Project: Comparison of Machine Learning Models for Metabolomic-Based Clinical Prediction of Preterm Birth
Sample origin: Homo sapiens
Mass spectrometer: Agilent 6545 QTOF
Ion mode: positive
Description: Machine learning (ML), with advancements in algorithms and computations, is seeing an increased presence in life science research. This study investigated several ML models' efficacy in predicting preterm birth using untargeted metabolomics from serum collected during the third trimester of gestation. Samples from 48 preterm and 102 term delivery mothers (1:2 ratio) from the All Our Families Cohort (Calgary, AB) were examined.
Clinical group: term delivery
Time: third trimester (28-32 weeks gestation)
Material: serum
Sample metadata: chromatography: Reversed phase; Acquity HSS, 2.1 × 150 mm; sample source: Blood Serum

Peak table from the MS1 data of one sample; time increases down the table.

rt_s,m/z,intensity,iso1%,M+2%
44,82.014,6.0e2,-,-
45,68.982,1.2e3,-,-
45,74.531,6.5e2,-,-
45,91.014,2.6e3,-,-
45,126.999,2.3e3,-,-
45,66.018,1.3e3,-,-
45,74.032,8.5e2,-,-
45,168.025,1.3e3,-,-
45,223.988,6.7e2,-,-
45,93.011,6.1e2,-,-
46,157.083,1.1e3,-,-
46,161.165,5.3e2,-,-
46,130.086,1.9e3,-,-
46,133.097,1.6e3,-,-
46,309.164,1.5e3,-,-
46,198.940,8.0e2,-,-
46,116.071,1.1e3,-,-
46,133.134,6.2e2,-,-
47,204.957,1.1e3,-,-
47,310.185,6.4e2,-,-
47,272.943,1.4e3,-,-
47,220.934,1.1e3,-,-
47,189.160,2.1e3,-,-
47,156.077,1.7e3,-,-
47,288.921,1.2e3,-,-
47,340.930,7.5e2,-,-
47,408.917,7.2e2,-,-
47,243.941,6.3e2,-,-
47,356.907,5.4e2,-,-
48,212.041,7.1e2,-,-
48,161.128,5.0e2,-,-
48,424.894,5.0e2,-,-
48,169.095,9.8e2,-,-
48,287.069,8.7e2,-,-
49,608.873,5.6e2,-,-
49,327.050,1.5e3,-,-
49,872.829,8.2e2,-,-
49,200.040,6.4e2,-,-
49,259.063,5.7e2,-,-
49,906.823,3.5e3,11,-
49,974.810,2.5e3,12,-
49,668.867,1.3e3,-,-
49,736.855,1.2e3,-,-
49,804.842,1.0e3,-,-
49,177.060,1.0e3,-,-
49,600.879,7.6e2,-,-
49,940.817,6.6e2,-,-
49,514.872,6.4e2,-,-
49,676.859,5.6e2,-,-
50,378.898,1.0e3,-,-
50,446.885,1.0e3,-,-
50,310.911,8.0e2,-,-
50,174.937,5.9e2,-,-
50,448.177,1.6e3,-,-
50,302.073,6.8e2,-,-
50,198.974,5.9e2,-,-
50,488.871,2.5e3,-,-
50,624.845,2.4e3,-,-
50,556.857,2.1e3,-,-
50,552.039,1.2e3,-,-
50,620.026,5.7e2,-,-
51,354.893,1.1e3,-,-
51,546.830,1.0e3,-,-
51,422.881,9.9e2,-,-
51,548.825,6.5e2,-,-
51,410.855,1.6e3,-,-
51,284.909,1.2e3,-,-
51,478.842,1.2e3,-,-
51,342.867,1.1e3,-,-
51,412.851,8.9e2,-,-
51,232.895,8.8e2,-,-
51,344.864,7.2e2,-,-
51,274.880,7.0e2,-,-
51,468.812,5.5e2,-,-
52,400.825,8.1e2,-,-
52,402.823,6.5e2,-,-
52,406.036,6.3e2,-,-
52,276.877,5.5e2,-,-
52,334.835,5.4e2,-,-
52,673.167,5.4e2,-,-
52,364.052,8.8e2,-,-
52,553.166,7.9e2,-,-
53,206.893,2.2e3,-,-
53,264.851,6.7e2,-,-
53,266.849,6.6e2,-,-
53,391.120,6.3e2,-,-
53,392.794,5.0e2,-,-
53,208.891,1.3e3,-,-
53,324.806,5.6e2,-,-
53,397.169,5.4e2,-,-
53,134.018,5.4e2,-,-
54,98.058,8.2e2,-,-
54,287.243,7.7e2,-,-
54,299.243,7.2e2,-,-
54,383.114,2.4e3,-,-
54,129.102,9.1e2,-,-
54,60.080,5.2e2,-,-
55,90.091,1.7e3,-,-
55,372.736,1.3e3,-,-
55,189.135,1.2e3,-,-
55,76.076,9.1e2,-,-
55,333.177,9.0e2,-,-
55,430.695,1.0e3,-,-
55,374.733,9.2e2,-,-
55,316.775,8.7e2,-,-
55,156.042,7.9e2,-,-
55,312.781,7.9e2,-,-
55,164.118,7.5e2,-,-
55,490.650,6.4e2,-,-
55,200.859,5.0e2,-,-
55,80.947,3.5e3,-,-
55,256.820,3.1e3,-,-
55,254.823,2.5e3,-,-
55,314.778,1.2e3,-,-
55,219.026,1.2e3,-,-
55,432.692,1.1e3,-,-
55,82.945,9.6e2,-,-
55,154.058,8.4e2,-,-
55,370.739,6.9e2,-,-
55,494.840,6.6e2,-,-
55,488.653,5.3e2,-,-
55,137.048,5.2e2,-,-
56,138.053,2.2e3,-,-
56,198.862,1.7e3,-,-
56,196.865,1.7e3,-,-
56,258.817,1.4e3,-,-
56,318.968,1.1e3,-,-
56,160.035,8.1e2,-,-
56,376.927,7.8e2,-,-
56,320.965,6.7e2,-,-
56,455.963,5.8e2,-,-
56,230.953,5.4e2,-,-
56,96.922,8.1e2,-,-
56,453.966,5.4e2,-,-
56,396.007,1.1e3,-,-
56,378.924,7.3e2,-,-
57,74.096,1.1e3,-,-
57,214.141,2.2e3,-,-
57,271.214,1.2e3,-,-
57,116.040,8.7e2,-,-
57,153.102,6.7e2,-,-
57,116.106,6.2e2,-,-
58,174.149,3.3e3,-,-
58,102.127,1.3e3,-,-
58,143.118,1.0e3,-,-
58,162.050,6.5e2,-,-
58,158.117,2.5e3,-,-
58,154.084,1.5e3,-,-
58,172.133,1.1e3,-,-
58,270.957,1.0e3,-,-
58,123.091,1.0e3,-,-
58,302.123,9.2e2,-,-
58,262.065,7.0e2,-,-
58,398.005,6.0e2,-,-
58,208.154,5.9e2,-,-
58,276.215,1.8e3,-,-
58,180.101,1.3e3,-,-
58,176.127,1.2e3,-,-
59,175.117,1.4e3,-,-
59,169.058,1.2e3,-,-
59,164.119,9.6e2,-,-
59,215.139,7.7e2,-,-
59,208.094,7.4e2,-,-
59,227.125,2.6e3,-,-
59,537.192,1.1e3,-,-
59,261.011,1.1e3,-,-
59,184.107,7.3e2,-,-
59,249.155,5.8e2,-,-
59,147.076,2.4e3,-,-
59,204.055,1.7e3,-,-
59,172.040,7.4e2,-,-
59,242.100,6.6e2,-,-
60,213.123,1.3e3,-,-
60,205.064,7.2e2,-,-
60,389.177,5.6e2,-,-
60,158.153,1.2e3,-,-
60,170.079,7.3e2,-,-
60,174.013,6.2e2,-,-
60,178.122,5.1e2,-,-
60,241.154,2.0e3,-,-
60,282.095,1.8e3,-,-
60,120.065,1.3e3,-,-
60,320.157,6.4e2,-,-
61,102.091,6.8e2,-,-
61,174.095,5.6e2,-,-
61,203.142,1.3e3,-,-
61,178.107,9.5e2,-,-
61,156.063,8.0e2,-,-
61,152.069,7.6e2,-,-
61,226.116,5.7e2,-,-
61,282.117,5.0e2,-,-
61,190.076,1.8e3,-,-
61,198.074,1.5e3,-,-
61,188.128,1.1e3,-,-
61,332.126,7.2e2,-,-
61,133.031,5.6e2,-,-
61,179.081,5.0e2,-,-
62,169.035,3.4e3,13,-
62,202.107,2.0e3,-,-
62,182.080,1.8e3,-,-
62,188.092,9.4e2,-,-
62,291.104,9.3e2,-,-
62,205.049,6.4e2,-,-
62,244.079,5.7e2,-,-
62,240.083,2.6e3,12,-
62,126.054,2.1e3,-,-
62,231.083,2.0e3,-,-
62,186.112,1.9e3,-,-
62,208.069,1.7e3,-,-
62,232.118,1.2e3,-,-
62,133.079,1.1e3,-,-
62,216.097,1.0e3,-,-
62,173.042,9.7e2,-,-
62,128.070,9.5e2,-,-
62,224.088,8.4e2,-,-
62,291.067,7.3e2,-,-
62,212.089,6.2e2,-,-
62,150.058,2.2e3,-,-
62,172.096,1.4e3,-,-
62,219.083,1.0e3,-,-
62,214.107,5.6e2,-,-
63,190.107,1.2e3,-,-
63,262.127,1.1e3,-,-
63,223.082,9.0e2,-,-
63,261.093,6.5e2,-,-
63,187.109,6.1e2,-,-
63,200.090,6.1e2,-,-
63,174.113,6.0e2,-,-
63,249.036,6.0e2,-,-
63,159.027,5.8e2,-,-
63,260.113,2.6e3,17,-
63,192.086,2.2e3,-,-
63,127.047,1.7e3,-,-
63,220.117,1.6e3,-,-
63,160.097,1.4e3,-,-
63,228.084,1.1e3,-,-
63,204.123,8.8e2,-,-
63,142.047,6.5e2,-,-
63,230.065,5.9e2,-,-
63,108.044,5.1e2,-,-
63,308.132,5.0e2,-,-
63,217.117,1.2e3,-,-
63,324.128,1.2e3,-,-
63,205.067,9.9e2,-,-
63,261.018,7.6e2,-,-
63,305.119,5.6e2,-,-
63,245.099,5.3e2,-,-
63,104.070,5.3e2,-,-
63,129.065,5.3e2,-,-
64,187.058,2.7e3,-,-
64,213.036,2.0e3,-,-
64,229.118,1.4e3,-,-
64,289.088,1.3e3,-,-
64,90.054,5.6e2,-,-
65,234.066,1.2e3,-,-
65,70.065,9.5e2,-,-
65,222.096,5.5e2,-,-
66,294.153,8.1e2,-,-
66,152.031,5.2e2,-,-
66,203.088,5.0e2,-,-
66,175.048,6.4e2,-,-
66,86.096,1.6e3,-,-
66,175.108,5.5e2,-,-
66,243.083,5.5e2,-,-
66,100.075,5.4e2,-,-
67,184.058,5.6e2,-,-
68,223.048,1.0e3,-,-
68,153.065,6.7e2,-,-
68,229.067,2.9e3,-,-
68,154.047,1.9e3,-,-
68,173.078,7.4e2,-,-
69,156.036,1.5e3,-,-
69,182.950,9.0e2,-,-
69,224.937,6.3e2,-,-
70,172.956,6.8e2,-,-
70,202.059,7.2e2,-,-
70,98.984,6.4e2,-,-
70,114.024,1.1e3,-,-
70,249.107,7.0e2,-,-
71,112.530,3.2e3,-,-
71,131.929,1.4e3,-,-
71,94.017,6.0e2,-,-
71,103.022,2.2e3,-,-
71,238.013,1.9e3,-,-
71,209.059,1.7e3,-,-
71,104.039,1.1e3,-,-
72,157.083,7.1e2,-,-
72,147.030,6.0e2,-,-
72,158.049,1.1e3,-,-
73,94.504,1.3e3,-,-
73,188.000,1.2e3,-,-
73,286.044,9.0e2,-,-
73,194.556,7.4e2,-,-
73,85.498,5.7e2,-,-
73,191.971,7.1e2,-,-
73,66.004,1.6e3,-,-
73,215.069,1.5e3,-,-
73,193.997,1.3e3,-,-
73,81.009,7.6e2,-,-
73,145.047,6.1e2,-,-
74,112.990,9.3e2,-,-
74,132.987,7.4e2,-,-
74,120.014,6.7e2,-,-
74,128.950,5.3e2,-,-
74,269.053,3.4e3,-,-
74,86.517,1.8e3,-,-
74,192.979,2.7e3,-,-
74,158.962,1.1e3,-,-
74,136.048,9.7e2,-,-
74,137.019,8.8e2,-,-
74,132.003,8.5e2,-,-
74,97.969,5.2e2,-,-
75,324.127,1.8e3,-,-
75,313.079,1.4e3,-,-
75,217.118,7.4e2,-,-
75,221.032,3.2e3,-,-
75,219.083,2.4e3,-,-
75,196.042,1.2e3,-,-
75,270.107,1.1e3,-,-
75,156.063,9.8e2,-,-
75,391.075,7.9e2,-,-
75,208.068,6.8e2,-,-
75,111.020,6.6e2,-,-
75,140.031,6.0e2,-,-
76,302.120,2.6e3,-,-
76,299.028,1.9e3,-,-
76,240.083,1.7e3,-,-
76,332.126,1.2e3,-,-
76,110.070,8.8e2,-,-
76,303.029,8.2e2,-,-
76,263.109,7.0e2,-,-
76,249.093,6.1e2,-,-
76,253.116,5.3e2,-,-
76,389.059,4.9e2,-,-
76,152.031,2.6e3,-,-
76,166.085,1.7e3,-,-
76,102.055,1.6e3,-,-
76,154.085,1.5e3,-,-
76,284.169,1.5e3,-,-
76,291.067,1.5e3,-,-
76,231.046,1.5e3,-,-
76,230.063,1.3e3,-,-
76,160.098,1.3e3,-,-
76,172.133,1.2e3,-,-
76,299.195,1.1e3,-,-
76,224.088,1.1e3,-,-
76,287.649,1.0e3,-,-
76,318.078,1.0e3,-,-
76,326.122,9.6e2,-,-
76,248.112,9.3e2,-,-
76,381.134,9.2e2,-,-
76,146.117,8.9e2,-,-
76,250.127,7.7e2,-,-
76,254.122,7.2e2,-,-
76,292.137,7.1e2,-,-
76,184.107,6.8e2,-,-
76,282.118,6.2e2,-,-
76,272.111,5.7e2,-,-
76,312.163,5.5e2,-,-
76,172.060,5.4e2,-,-
76,467.056,5.4e2,-,-
76,245.073,5.2e2,-,-
76,204.086,5.1e2,-,-
76,181.049,5.0e2,-,-
76,264.107,5.0e2,-,-
76,311.195,3.3e3,15,-
76,172.096,3.3e3,-,-
76,102.127,2.8e3,-,-
76,104.052,2.8e3,-,-
76,208.153,2.6e3,-,-
76,176.091,2.6e3,-,-
76,158.117,2.4e3,-,-
76,219.099,2.1e3,-,-
76,153.040,2.1e3,-,-
76,234.097,2.0e3,-,-
76,100.075,1.9e3,-,-
76,204.123,1.9e3,-,-
76,158.082,1.8e3,-,-
76,312.110,1.8e3,-,-
76,293.169,1.7e3,-,-
76,305.083,1.7e3,-,-
76,244.124,1.7e3,-,-
76,203.138,1.6e3,-,-
76,216.122,1.6e3,-,-
76,124.075,1.5e3,-,-
76,227.138,1.5e3,-,-
76,246.097,1.4e3,-,-
76,318.118,1.4e3,-,-
76,190.053,1.3e3,-,-
76,227.102,1.2e3,-,-
76,228.122,1.2e3,-,-
76,139.050,1.1e3,-,-
76,138.090,1.1e3,-,-
76,179.080,1.1e3,-,-
76,113.031,1.1e3,-,-
76,206.102,1.1e3,-,-
76,156.076,1.1e3,-,-
76,174.076,9.2e2,-,-
76,273.093,9.1e2,-,-
76,146.082,8.9e2,-,-
